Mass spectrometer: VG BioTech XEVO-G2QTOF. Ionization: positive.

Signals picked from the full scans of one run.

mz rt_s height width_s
209.059 457 1.2e3 3
90.505 458 4.6e2 2
184.987 459 5.6e2 1
158.961 460 5.0e2 1
158.963 461 4.7e2 1
163.039 461 5.1e2 5
158.960 461 4.9e2 1
550.156 462 4.7e2 1
529.221 462 7.5e2 0
316.102 462 8.6e2 2
1038.403 462 6.1e2 1
308.112 462 6.1e2 3
552.217 462 1.2e3 1
304.575 462 1.2e3 2
326.086 463 1.3e3 5
1024.401 463 6.7e2 2
550.164 463 7.5e2 2
1049.339 463 5.1e2 3
326.588 463 6.4e2 2
1059.341 463 6.4e2 3
325.589 463 1.1e3 3
324.087 463 6.9e2 3
1024.387 463 5.3e2 1
556.256 463 5.3e2 3
533.222 463 4.6e2 1
553.230 463 5.0e2 2
608.137 463 5.0e2 2
1049.834 463 5.1e2 2
305.572 463 5.8e2 2
1050.350 463 5.3e2 3
316.100 464 9.5e2 2
1038.422 464 6.7e2 1
345.600 464 5.4e2 3
494.197 464 1.2e3 1
550.147 465 5.2e2 2
345.605 465 4.9e2 2
552.213 465 5.7e2 1
552.237 465 5.0e2 1
316.104 465 6.0e2 1
304.577 466 8.4e2 2
